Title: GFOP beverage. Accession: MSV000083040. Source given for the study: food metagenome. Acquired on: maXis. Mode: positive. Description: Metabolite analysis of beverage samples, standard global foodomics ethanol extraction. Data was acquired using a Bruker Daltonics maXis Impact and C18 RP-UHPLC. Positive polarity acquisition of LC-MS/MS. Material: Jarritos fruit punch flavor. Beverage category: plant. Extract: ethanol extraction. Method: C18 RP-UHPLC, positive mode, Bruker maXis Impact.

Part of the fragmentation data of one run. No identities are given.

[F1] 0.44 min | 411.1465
203.052 = 18%
229.031 = 4%
231.084 = 100%
232.087 = 10%

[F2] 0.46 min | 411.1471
203.052 = 22%
229.031 = 15%
231.083 = 100%
232.087 = 9%

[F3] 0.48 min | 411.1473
203.052 = 26%
229.032 = 46%
231.084 = 100%
232.086 = 10%

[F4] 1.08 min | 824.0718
200.238 = 6%
203.052 = 100%
204.054 = 7%
644.011 = 55%
645.013 = 11%

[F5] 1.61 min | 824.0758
200.236 = 13%
201.246 = 6%
203.053 = 100%
204.056 = 5%
622.016 = 8%
644.009 = 39%
645.022 = 8%

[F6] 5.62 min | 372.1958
255.101 = 5%
256.111 = 8%
316.135 = 11%
372.196 = 100%

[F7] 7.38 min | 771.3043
219.062 = 6%
339.106 = 5%
427.159 = 24%
428.168 = 7%
455.187 = 16%
456.202 = 6%
711.278 = 6%
771.306 = 100%

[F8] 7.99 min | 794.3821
109.028 = 12%
169.050 = 28%
197.081 = 59%
198.082 = 9%
219.064 = 11%
239.094 = 17%
257.104 = 10%
279.084 = 10%
307.119 = 10%
345.156 = 11%
367.137 = 57%
395.165 = 36%
427.160 = 38%
455.189 = 100%
456.191 = 12%
483.220 = 30%

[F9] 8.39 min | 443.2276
109.029 = 10%
127.039 = 9%
197.081 = 100%
198.084 = 10%
267.123 = 6%

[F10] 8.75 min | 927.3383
869.377 = 100%
870.381 = 47%
871.385 = 11%

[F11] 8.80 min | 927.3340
869.378 = 100%
870.380 = 45%
871.384 = 17%
872.393 = 4%

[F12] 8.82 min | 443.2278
109.030 = 11%
127.039 = 11%
197.081 = 100%
198.084 = 13%
267.124 = 6%

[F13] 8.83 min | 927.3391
869.378 = 100%
870.381 = 36%
871.385 = 15%

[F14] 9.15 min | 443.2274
109.028 = 10%
127.039 = 10%
197.081 = 100%
198.084 = 11%
267.121 = 5%

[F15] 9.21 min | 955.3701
897.411 = 100%
898.412 = 45%
899.421 = 12%

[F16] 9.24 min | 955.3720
267.122 = 5%
897.408 = 100%
898.410 = 34%
899.415 = 13%

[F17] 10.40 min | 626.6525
190.902 = 5%
541.009 = 17%
542.013 = 5%
623.030 = 100%
624.032 = 59%
625.039 = 5%

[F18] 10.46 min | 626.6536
190.904 = 5%
415.972 = 5%
477.991 = 4%
478.986 = 5%
541.008 = 14%
542.009 = 7%
559.022 = 6%
623.032 = 100%
624.033 = 57%
625.046 = 13%

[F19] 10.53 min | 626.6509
478.999 = 5%
540.005 = 5%
541.006 = 14%
542.003 = 6%
560.026 = 4%
622.026 = 5%
623.032 = 100%
624.035 = 63%
625.033 = 7%

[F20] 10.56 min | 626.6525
190.902 = 6%
394.970 = 4%
478.990 = 5%
541.008 = 14%
542.008 = 6%
559.012 = 8%
623.031 = 100%
624.033 = 60%
625.033 = 8%

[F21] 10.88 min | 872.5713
190.903 = 20%
203.050 = 18%
284.808 = 4%
475.285 = 4%
872.575 = 100%

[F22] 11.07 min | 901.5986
87.046 = 3%
417.246 = 3%
475.286 = 5%
533.327 = 4%
591.368 = 9%
649.415 = 7%
707.462 = 3%
899.136 = 4%
901.596 = 100%

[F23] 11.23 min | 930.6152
115.074 = 3%
190.901 = 4%
200.121 = 3%
307.263 = 2%
417.252 = 4%
533.323 = 2%
591.368 = 3%
649.418 = 3%
707.460 = 4%
823.529 = 3%
907.605 = 2%
928.642 = 5%
930.616 = 100%

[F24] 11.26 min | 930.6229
365.105 = 3%
591.373 = 4%
649.408 = 3%
707.469 = 3%
881.571 = 3%
928.632 = 3%
930.617 = 100%

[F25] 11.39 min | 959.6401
87.045 = 3%
99.082 = 3%
533.341 = 2%
591.372 = 4%
649.414 = 4%
707.464 = 2%
708.455 = 2%
766.503 = 3%
823.539 = 3%
957.156 = 4%
959.637 = 100%

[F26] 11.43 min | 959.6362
87.044 = 3%
157.125 = 3%
417.244 = 3%
475.283 = 3%
533.340 = 3%
591.366 = 3%
649.411 = 6%
707.454 = 4%
708.442 = 3%
823.545 = 4%
881.567 = 3%
940.625 = 3%
957.144 = 3%
957.668 = 3%
959.640 = 100%

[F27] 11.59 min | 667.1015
651.432 = 6%
651.753 = 5%
652.103 = 8%
667.102 = 100%

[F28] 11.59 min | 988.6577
117.091 = 5%
200.122 = 4%
475.296 = 4%
533.335 = 6%
591.367 = 4%
707.446 = 7%
823.540 = 6%
881.585 = 6%
986.199 = 6%
986.698 = 6%
988.661 = 100%

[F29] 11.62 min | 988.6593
591.377 = 5%
649.411 = 5%
707.457 = 3%
986.688 = 6%
988.659 = 100%

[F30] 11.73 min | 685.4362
683.428 = 3%
685.432 = 100%
